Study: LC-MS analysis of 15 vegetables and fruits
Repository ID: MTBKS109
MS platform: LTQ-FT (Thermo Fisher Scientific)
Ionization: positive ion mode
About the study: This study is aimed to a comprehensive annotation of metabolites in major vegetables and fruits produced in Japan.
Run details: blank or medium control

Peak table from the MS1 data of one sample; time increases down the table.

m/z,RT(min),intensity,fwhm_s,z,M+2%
589.464,73.96,6.4e3,16,-,-
671.128,73.96,4.1e3,9,-,-
1112.109,73.96,3.3e3,17,-,-
255.092,74.07,6.1e3,11,-,-
736.476,74.07,6.1e3,11,-,-
512.272,74.07,4.3e3,17,-,-
920.585,74.07,3.3e3,23,-,-
1004.266,74.07,3.2e3,15,-,-
249.206,74.10,6.0e3,23,-,-
286.310,74.14,7.4e3,15,-,-
376.287,74.14,4.8e3,15,-,-
381.243,74.18,6.3e3,9,-,-
649.819,74.18,4.9e3,13,-,-
581.439,74.25,8.0e3,34,-,-
344.269,74.25,3.8e3,32,-,-
364.269,74.25,3.5e3,17,-,-
526.075,74.28,5.8e3,21,-,-
649.850,74.28,5.6e3,21,-,-
512.272,74.28,5.5e3,12,-,-
376.287,74.28,5.3e3,8,-,-
1104.717,74.28,4.1e3,17,-,-
387.180,74.35,4.6e3,19,-,-
355.230,74.35,3.9e3,30,-,-
249.206,74.39,7.5e3,30,-,-
346.331,74.39,5.7e3,13,-,-
342.254,74.39,4.3e3,13,-,-
198.185,74.39,3.7e3,107,-,-
271.188,74.39,3.4e3,19,-,-
581.448,74.42,6.2e3,21,-,-
690.463,74.42,5.0e3,13,-,-
480.328,74.42,4.8e3,34,-,-
480.338,74.42,3.1e3,28,-,-
581.424,74.50,5.5e3,15,-,-
480.309,74.50,3.9e3,17,-,-
359.261,74.53,7.2e3,30,1,-
325.255,74.53,3.5e3,30,-,-
613.754,74.57,7.8e3,13,-,-
552.384,74.57,6.6e3,28,-,-
345.282,74.57,5.4e3,59,-,-
480.333,74.57,5.1e3,15,-,-
380.957,74.57,3.8e3,34,-,-
364.269,74.57,3.7e3,24,-,-
409.175,74.57,3.7e3,20,-,-
502.168,74.57,3.7e3,24,-,-
441.909,74.57,3.6e3,22,-,-
552.362,74.61,7.0e3,28,-,-
381.243,74.61,6.8e3,61,-,-
512.273,74.61,4.8e3,20,-,-
376.288,74.64,7.6e3,52,1,-
355.230,74.64,4.3e3,61,-,-
581.464,74.64,3.8e3,24,-,-
526.087,74.64,3.6e3,28,-,-
613.767,74.64,3.3e3,11,-,-
613.742,74.68,7.5e3,13,-,-
552.369,74.68,6.7e3,13,-,-
344.269,74.68,3.8e3,37,-,-
532.581,74.71,3.2e3,192,-,-
271.188,74.71,3.1e3,41,-,-
480.316,74.78,6.3e3,15,-,-
1380.847,74.78,4.7e3,48,-,-
613.732,74.82,7.9e3,15,-,-
581.431,74.82,7.6e3,30,-,-
690.439,74.82,7.4e3,35,-,-
441.891,74.82,4.5e3,69,-,-
1104.693,74.82,4.0e3,59,-,-
849.765,74.82,3.7e3,29,-,-
283.096,74.82,3.3e3,16,-,-
502.154,74.86,4.0e3,22,-,-
364.269,74.89,4.7e3,24,-,-
526.050,74.89,4.3e3,13,-,-
357.245,74.89,4.1e3,63,-,-
581.421,74.89,4.0e3,20,-,-
373.240,74.89,3.2e3,26,-,-
249.206,74.93,7.4e3,24,-,-
512.272,74.93,6.3e3,39,-,-
325.255,74.93,3.8e3,16,-,-
526.043,74.97,3.2e3,33,-,-
526.073,75.00,7.4e3,18,-,-
480.328,75.00,5.5e3,18,-,-
441.901,75.00,3.8e3,46,-,-
736.468,75.04,4.6e3,31,-,-
409.162,75.08,3.7e3,15,-,-
325.256,75.08,3.4e3,29,-,-
581.438,75.11,7.6e3,6,-,-
649.841,75.11,6.8e3,6,-,-
502.150,75.11,3.5e3,55,-,-
342.254,75.15,4.9e3,90,-,-
581.421,75.18,7.4e3,11,-,-
613.721,75.18,7.0e3,9,-,-
649.820,75.18,6.4e3,11,-,-
552.351,75.18,5.8e3,9,-,-
480.310,75.18,4.8e3,15,-,-
789.062,75.18,3.7e3,11,-,-
502.136,75.18,3.4e3,18,-,-
441.882,75.18,3.3e3,29,-,-
373.240,75.18,3.3e3,11,-,-
409.151,75.18,3.3e3,26,-,-
380.934,75.18,3.1e3,29,-,-
357.245,75.22,4.2e3,13,1,-
391.284,75.30,7.2e3,22,-,-
344.269,75.30,3.2e3,13,-,-
376.287,75.33,6.6e3,9,1,-
526.084,75.33,4.6e3,16,-,-
271.188,75.37,3.7e3,72,-,-
480.325,75.44,4.4e3,22,-,-
502.156,75.44,3.2e3,20,-,-
526.067,75.48,6.6e3,51,-,-
649.843,75.48,5.8e3,40,-,-
383.259,75.48,4.0e3,15,-,-
613.714,75.52,5.7e3,9,-,-
552.345,75.52,5.0e3,9,-,-
552.335,75.55,4.0e3,15,-,-
480.318,75.59,4.4e3,31,-,-
613.727,75.62,6.9e3,26,-,-
649.827,75.62,5.7e3,15,-,-
390.303,75.62,3.8e3,40,-,-
355.230,75.66,4.3e3,20,-,-
383.258,75.66,3.3e3,37,-,-
345.282,75.70,6.2e3,35,-,-
325.255,75.70,4.2e3,26,-,-
357.245,75.70,3.4e3,18,-,-
480.324,75.74,4.5e3,24,-,-
581.445,75.77,6.7e3,44,-,-
364.269,75.77,4.5e3,33,-,-
502.159,75.77,3.5e3,11,-,-
333.300,75.77,3.3e3,37,-,-
355.230,75.81,4.1e3,31,-,-
344.269,75.85,4.5e3,35,-,-
1380.883,75.85,4.2e3,42,-,-
198.185,75.85,3.5e3,9,-,-
409.176,75.85,3.4e3,31,-,-
552.366,75.88,5.5e3,11,-,-
328.274,75.88,3.6e3,17,-,-
736.492,75.96,4.1e3,70,-,-
1104.717,75.96,3.6e3,64,-,-
249.206,75.99,5.7e3,35,-,-
581.463,76.03,7.0e3,13,-,-
613.765,76.03,6.3e3,22,-,-
552.390,76.03,5.1e3,11,-,-
613.775,76.03,3.6e3,9,-,-
480.337,76.03,3.6e3,24,-,-
736.513,76.03,3.3e3,9,-,-
649.865,76.03,3.3e3,17,-,-
526.087,76.06,6.4e3,15,-,-
690.483,76.06,5.0e3,17,-,-
480.341,76.06,5.0e3,13,-,-
344.269,76.10,4.7e3,44,-,-
357.245,76.10,3.6e3,22,-,-
558.017,76.14,6.3e3,31,-,-
342.254,76.18,4.3e3,42,-,-
649.852,76.21,6.5e3,53,-,-
311.222,76.21,3.1e3,29,-,-
325.256,76.25,4.4e3,29,1,-
502.165,76.25,3.7e3,49,-,-
357.245,76.25,3.5e3,13,-,-
789.098,76.25,3.1e3,64,-,-
613.754,76.29,6.8e3,33,-,-
552.381,76.29,6.3e3,38,-,-
402.358,76.32,6.6e3,15,-,-
480.331,76.32,5.1e3,57,-,-
441.904,76.32,3.3e3,20,-,-
355.230,76.36,4.0e3,17,-,-
345.282,76.40,5.8e3,51,-,-
487.297,76.40,5.8e3,84,-,-
198.185,76.40,3.4e3,26,-,-
329.287,76.40,3.2e3,24,-,-
526.054,76.43,7.0e3,13,-,-
552.356,76.43,6.0e3,13,-,-
690.448,76.43,5.8e3,26,-,-
409.158,76.43,3.5e3,15,-,-
581.433,76.47,7.1e3,22,-,-
736.473,76.47,4.7e3,11,-,-
357.245,76.47,3.7e3,22,-,-
1380.837,76.50,3.7e3,13,-,-
254.089,76.54,8.2e3,48,-,-
613.736,76.54,6.5e3,24,-,-
581.413,76.54,4.4e3,15,-,-
526.043,76.54,3.8e3,15,-,-
502.150,76.54,3.2e3,22,-,-
736.479,76.58,3.3e3,16,-,-
504.324,76.58,3.2e3,35,-,-
381.243,76.65,8.1e3,108,-,-
552.382,76.65,4.8e3,18,-,-
325.255,76.65,4.5e3,24,-,-
649.860,76.69,6.3e3,24,-,-
342.254,76.73,4.7e3,9,-,-
311.221,76.73,3.2e3,35,-,-
581.460,76.77,7.4e3,15,-,-
526.083,76.77,7.3e3,20,-,-
613.759,76.77,7.0e3,18,-,-
690.478,76.77,5.6e3,22,-,-
480.338,76.77,5.2e3,15,-,-
355.230,76.77,4.5e3,27,-,-
736.508,76.77,4.0e3,11,-,-
502.169,76.77,3.5e3,29,-,-
1104.736,76.77,3.3e3,16,-,-
380.960,76.77,3.2e3,22,-,-
552.387,76.84,6.0e3,20,-,-
325.255,76.84,4.5e3,24,-,-
441.912,76.84,3.3e3,15,-,-
